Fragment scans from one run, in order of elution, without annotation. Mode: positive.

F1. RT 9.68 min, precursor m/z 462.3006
462.298/1000; 380.294/124; 381.298/63; 152.111/28; 126.092/21; 284.241/20; 131.087/17; 178.125/17; 403.275/17; 105.068/16

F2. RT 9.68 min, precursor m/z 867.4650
867.458/1000; 358.276/198; 462.300/173; 478.204/171; 396.250/170; 350.248/159; 414.245/154; 446.237/130; 366.239/118; 188.105/103

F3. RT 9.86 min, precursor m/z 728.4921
430.238/1000; 728.486/678; 431.243/309; 380.258/256; 174.088/219; 381.255/130; 726.465/105; 336.230/79; 368.246/78; 390.247/67

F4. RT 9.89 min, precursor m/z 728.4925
430.239/1000; 728.486/625; 431.241/356; 380.255/340; 174.088/163; 432.238/77; 381.262/72; 367.243/67; 339.287/66; 431.294/59

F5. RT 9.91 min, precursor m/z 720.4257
430.238/1000; 718.426/684; 577.516/535; 720.422/386; 174.088/354; 431.238/256; 578.525/200; 336.229/198; 579.517/184; 718.536/168

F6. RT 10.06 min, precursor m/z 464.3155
464.315/1000; 382.308/174; 462.327/91; 377.207/53; 383.316/45; 140.052/38; 154.053/38; 239.133/38; 163.154/37; 199.256/37

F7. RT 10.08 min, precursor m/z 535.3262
535.323/1000; 383.253/252; 517.314/207; 157.048/98; 341.121/84; 384.258/83; 518.315/75; 303.737/52; 267.084/49; 178.122/42

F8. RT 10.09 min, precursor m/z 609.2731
609.271/1000; 550.256/338; 551.259/164; 435.221/83; 463.208/79; 492.254/79; 499.235/67; 607.351/62; 536.239/57; 478.234/53

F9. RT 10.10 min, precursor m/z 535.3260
535.324/1000; 383.256/361; 517.316/298; 384.256/110; 518.318/95; 374.242/68; 357.281/60; 157.047/58; 254.077/54; 519.341/49

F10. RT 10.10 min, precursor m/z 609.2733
609.269/1000; 550.258/389; 551.255/138; 477.233/111; 478.237/99; 450.238/79; 607.253/67; 536.232/67; 462.192/57; 464.216/57

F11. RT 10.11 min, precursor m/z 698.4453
698.438/1000; 446.230/420; 283.204/168; 342.275/123; 380.296/118; 639.190/103; 390.248/92; 448.225/83; 238.212/76; 626.180/71

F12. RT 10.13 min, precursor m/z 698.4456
698.442/1000; 446.231/752; 447.228/279; 283.202/252; 284.209/228; 641.188/181; 639.191/174; 365.307/141; 265.144/125; 343.216/124

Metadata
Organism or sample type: Cyanobacteria
Acquired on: maXis
Study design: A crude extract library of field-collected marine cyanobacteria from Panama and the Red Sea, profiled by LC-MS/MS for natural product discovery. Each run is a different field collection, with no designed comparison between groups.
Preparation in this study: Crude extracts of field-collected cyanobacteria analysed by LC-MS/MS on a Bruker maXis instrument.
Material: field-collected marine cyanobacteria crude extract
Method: maXis LC-MS/MS
Dataset: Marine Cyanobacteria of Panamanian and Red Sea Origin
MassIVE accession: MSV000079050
